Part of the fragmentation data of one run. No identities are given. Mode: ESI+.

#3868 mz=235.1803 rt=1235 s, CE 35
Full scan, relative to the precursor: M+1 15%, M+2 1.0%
86.067:100 166.088:25 221.022:7 87.113:6

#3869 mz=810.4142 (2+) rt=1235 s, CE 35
736.718:100 680.151:56 801.873:35 802.526:34 737.505:21 1165.494:17 1164.492:17 681.056:15 722.709:15 788.314:13

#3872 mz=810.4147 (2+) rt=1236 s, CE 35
736.580:100 680.230:44 737.546:19 1164.521:17 788.082:17 801.787:14 666.117:13 722.576:12 1165.537:11 1065.472:8

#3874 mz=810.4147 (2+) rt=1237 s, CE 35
736.295:100 736.929:95 801.770:54 680.515:54 679.814:53 737.633:40 1164.419:38 666.142:29 788.651:23 1165.505:22

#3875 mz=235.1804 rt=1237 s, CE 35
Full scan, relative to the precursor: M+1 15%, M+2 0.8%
166.083:100 86.071:63 87.051:20 151.031:13

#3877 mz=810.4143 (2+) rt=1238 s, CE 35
736.362:100 737.106:98 679.858:48 680.552:40 1164.490:30 722.659:22 801.775:20 1165.498:19 788.636:17 1065.469:15

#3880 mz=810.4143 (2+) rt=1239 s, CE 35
736.623:100 680.109:46 801.827:25 737.614:19 1164.510:17 788.143:16 1165.542:12 666.044:11 1065.416:8 722.456:7

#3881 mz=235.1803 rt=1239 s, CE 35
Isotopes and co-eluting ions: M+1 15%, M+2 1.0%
166.100:100 86.072:63 87.062:21 151.001:13

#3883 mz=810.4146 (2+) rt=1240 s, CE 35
736.621:100 680.188:51 1164.414:18 788.125:16 737.591:16 801.802:14 1165.498:13 666.073:12 722.583:11 1221.536:9

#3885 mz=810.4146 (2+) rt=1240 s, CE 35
737.051:100 736.305:75 680.470:43 679.854:42 801.775:38 1164.422:28 788.502:18 666.102:18 1165.529:18 787.851:15

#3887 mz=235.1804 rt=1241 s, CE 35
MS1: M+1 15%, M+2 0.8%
166.096:100 86.094:47 87.081:20 151.121:11

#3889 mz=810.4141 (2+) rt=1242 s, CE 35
736.570:100 680.041:49 1164.536:20 737.602:20 788.073:15 666.140:14 801.810:13 722.566:13 1165.540:11 681.041:9

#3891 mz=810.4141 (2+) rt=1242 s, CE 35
736.331:100 737.137:94 680.097:67 801.759:43 1164.387:29 788.130:28 1165.522:20 666.037:19 722.643:18 1065.481:14

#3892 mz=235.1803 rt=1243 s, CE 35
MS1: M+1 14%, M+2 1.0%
86.066:100 166.024:27 221.099:6 87.059:6 219.092:4

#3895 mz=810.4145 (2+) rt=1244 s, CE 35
736.531:100 679.809:32 680.419:26 737.519:21 1164.521:20 722.652:14 801.782:14 681.094:11 1165.502:11 787.805:10

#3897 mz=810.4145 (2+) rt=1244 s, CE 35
737.041:100 736.361:96 680.072:88 801.789:39 1164.551:32 788.110:28 666.063:19 680.959:18 1165.523:17 1065.549:15

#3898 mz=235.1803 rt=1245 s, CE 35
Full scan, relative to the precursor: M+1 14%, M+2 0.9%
86.055:100 166.051:22 221.034:6

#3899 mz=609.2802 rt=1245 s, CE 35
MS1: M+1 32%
398.245:100 449.260:95 448.193:67 397.184:63 578.266:31 195.142:16 366.239:12 368.295:10 437.193:10 436.244:10

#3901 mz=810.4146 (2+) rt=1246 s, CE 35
736.381:100 737.080:98 680.074:85 1164.471:34 788.056:29 722.618:25 801.761:25 666.128:23 1165.517:20 681.051:17

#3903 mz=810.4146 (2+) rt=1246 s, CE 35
736.646:100 680.038:47 802.120:28 737.573:18 1164.450:17 788.110:16 1165.523:12 722.648:12 681.002:9 1221.422:7

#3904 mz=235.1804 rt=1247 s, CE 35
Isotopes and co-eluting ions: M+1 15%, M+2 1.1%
86.031:100 166.090:25 87.122:7 220.976:7 151.058:4

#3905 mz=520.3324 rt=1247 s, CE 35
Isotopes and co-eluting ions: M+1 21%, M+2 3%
503.150:100

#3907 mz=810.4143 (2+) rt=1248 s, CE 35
736.598:100 680.535:29 679.795:27 1164.441:18 737.557:18 666.120:14 722.705:12 788.504:11 802.089:11 1165.475:10

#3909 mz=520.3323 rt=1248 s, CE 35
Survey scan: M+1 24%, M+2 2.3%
503.186:100 504.177:13

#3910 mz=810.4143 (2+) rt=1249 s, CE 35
736.409:100 737.034:93 680.578:48 679.888:46 802.030:42 1164.459:29 788.087:27 1165.514:20 722.632:18 1065.429:16

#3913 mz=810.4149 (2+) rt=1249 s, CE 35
736.990:100 680.037:81 736.339:79 1164.430:27 801.833:22 1165.488:21 722.589:19 666.034:18 681.029:18 788.509:17

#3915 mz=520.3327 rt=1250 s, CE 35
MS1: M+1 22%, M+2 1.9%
503.175:100 504.256:13

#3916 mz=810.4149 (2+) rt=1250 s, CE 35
736.342:100 737.132:96 679.866:50 680.529:43 801.765:42 1164.534:31 788.523:21 722.626:19 1165.473:19 787.796:15

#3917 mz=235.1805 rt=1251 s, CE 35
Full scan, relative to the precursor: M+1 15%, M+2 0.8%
166.065:100 86.078:52 87.082:23 151.060:13

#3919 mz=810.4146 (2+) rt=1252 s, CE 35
736.357:100 737.047:94 680.502:49 679.816:41 1164.436:28 788.105:27 666.121:24 802.029:22 722.701:22 1165.571:21

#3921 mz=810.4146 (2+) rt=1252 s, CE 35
737.066:100 736.361:87 680.074:80 801.728:48 1164.431:31 1165.483:23 681.094:23 722.717:21 787.917:17 802.518:16

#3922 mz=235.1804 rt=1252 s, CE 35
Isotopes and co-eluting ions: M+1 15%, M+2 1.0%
86.049:100 166.113:24 220.982:6

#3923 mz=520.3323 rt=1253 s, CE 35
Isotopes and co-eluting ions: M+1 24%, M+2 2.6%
503.161:100

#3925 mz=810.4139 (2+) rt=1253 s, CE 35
736.571:100 680.564:31 679.793:29 1164.469:18 737.564:18 801.780:14 1165.525:12 788.550:10 723.193:9 666.551:9

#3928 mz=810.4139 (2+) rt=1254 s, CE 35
736.385:100 737.051:91 679.835:58 801.999:47 680.586:43 1164.468:29 666.077:21 1165.503:21 787.887:17 723.070:16

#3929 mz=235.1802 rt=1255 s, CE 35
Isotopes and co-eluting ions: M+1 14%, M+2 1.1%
166.051:100 86.056:55 87.082:24 151.036:13 221.131:4

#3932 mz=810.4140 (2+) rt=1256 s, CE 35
736.959:100 680.055:44 736.242:22 1164.489:18 801.864:16 788.090:16 722.571:13 1165.521:12 666.068:12 681.023:11

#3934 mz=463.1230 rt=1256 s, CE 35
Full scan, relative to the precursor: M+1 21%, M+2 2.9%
445.030:100 397.117:24 446.021:15 367.167:14 427.094:13 343.168:10 409.103:6 398.101:4

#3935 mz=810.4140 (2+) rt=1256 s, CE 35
736.609:100 680.141:57 801.849:42 802.507:27 737.463:21 1164.493:17 1165.507:15 722.659:14 666.581:10 788.588:10

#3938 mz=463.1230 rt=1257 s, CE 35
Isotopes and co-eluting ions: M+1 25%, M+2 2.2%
445.000:100 397.041:24 446.031:18 427.078:14 367.060:14 343.139:10 409.090:6 398.127:5

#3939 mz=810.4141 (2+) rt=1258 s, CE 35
736.564:100 680.607:28 679.880:28 737.551:20 1164.425:18 788.120:16 666.183:14 722.586:13 801.785:11 1165.468:11

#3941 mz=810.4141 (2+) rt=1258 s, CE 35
737.002:100 802.218:78 736.382:60 680.501:47 679.867:35 1164.457:26 788.202:20 1165.531:20 722.694:20 666.107:18

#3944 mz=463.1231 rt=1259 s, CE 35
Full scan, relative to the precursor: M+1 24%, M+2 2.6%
445.003:100 397.034:25 446.017:16 367.110:14 427.079:13 343.173:11 409.113:7 398.031:5

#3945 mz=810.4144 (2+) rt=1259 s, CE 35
737.090:100 736.286:93 680.055:79 1164.447:32 801.748:24 666.064:21 788.500:17 1165.484:16 681.069:16 723.098:13

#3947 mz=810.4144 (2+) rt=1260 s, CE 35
736.633:100 680.554:43 802.490:33 801.769:30 679.830:25 737.459:24 1164.442:18 1165.507:15 666.213:15 722.714:15

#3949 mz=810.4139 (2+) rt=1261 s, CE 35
736.373:100 737.137:96 680.070:86 1164.521:34 788.098:25 802.044:23 666.042:22 722.684:21 1165.540:18 1065.454:17

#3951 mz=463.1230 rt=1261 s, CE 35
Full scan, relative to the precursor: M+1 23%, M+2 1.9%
445.017:100 397.021:24 446.096:17 367.111:13 427.029:13 343.102:9 409.142:9 398.042:5

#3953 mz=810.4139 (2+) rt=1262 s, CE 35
736.703:100 680.173:65 802.484:42 737.470:29 801.825:26 1165.501:23 1164.488:17 722.739:16 788.266:15 681.034:14

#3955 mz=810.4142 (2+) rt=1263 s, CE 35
736.584:100 679.850:30 680.631:26 1164.472:20 737.578:18 801.679:11 665.838:10 1165.517:10 723.280:9 787.763:9

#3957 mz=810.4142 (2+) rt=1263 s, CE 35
736.385:100 737.058:96 680.487:51 802.025:47 679.854:45 1164.496:37 788.142:26 1165.485:22 723.049:16 1065.459:15

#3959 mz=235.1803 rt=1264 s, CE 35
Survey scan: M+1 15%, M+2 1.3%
166.105:100 86.055:59 87.075:21 151.021:14

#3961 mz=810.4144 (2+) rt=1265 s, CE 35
736.552:100 680.086:57 1164.504:24 737.499:22 801.910:14 722.668:14 1165.513:12 681.053:12 788.029:12 1221.513:9

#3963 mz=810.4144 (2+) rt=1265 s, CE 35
736.376:100 737.062:96 680.104:85 801.780:45 1164.511:31 722.679:23 666.036:19 788.531:19 1165.565:18 681.129:17

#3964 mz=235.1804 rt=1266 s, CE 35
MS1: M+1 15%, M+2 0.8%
86.052:100 166.088:25 221.037:6

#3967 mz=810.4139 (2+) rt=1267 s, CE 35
736.563:100 680.081:56 737.656:23 1164.434:17 788.092:16 801.796:14 666.033:12 1165.529:12 722.595:12 681.066:9

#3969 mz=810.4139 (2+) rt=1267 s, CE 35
736.576:100 680.537:28 801.774:27 679.808:25 737.555:20 1164.461:17 1165.463:13 787.855:10 788.565:9 802.633:7

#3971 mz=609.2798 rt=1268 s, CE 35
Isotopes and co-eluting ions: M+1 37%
398.268:100 449.309:91 448.196:77 397.178:68 578.284:34 195.119:15 366.241:13 437.299:12 365.297:10 368.221:10

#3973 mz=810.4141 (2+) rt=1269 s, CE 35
737.115:100 736.282:87 679.827:49 680.454:28 1164.498:28 1165.534:20 801.729:19 788.566:15 787.855:14 681.090:14

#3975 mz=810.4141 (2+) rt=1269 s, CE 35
737.045:100 736.310:77 680.043:76 801.947:49 1164.447:32 788.141:27 722.671:21 1165.501:17 681.063:15 665.936:14

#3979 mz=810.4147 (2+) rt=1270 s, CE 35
737.068:100 736.317:92 679.808:51 680.572:40 1164.429:27 788.101:25 801.994:23 1165.473:21 722.633:20 666.130:20

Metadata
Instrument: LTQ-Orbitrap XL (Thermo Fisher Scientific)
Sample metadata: blank or medium control
Project: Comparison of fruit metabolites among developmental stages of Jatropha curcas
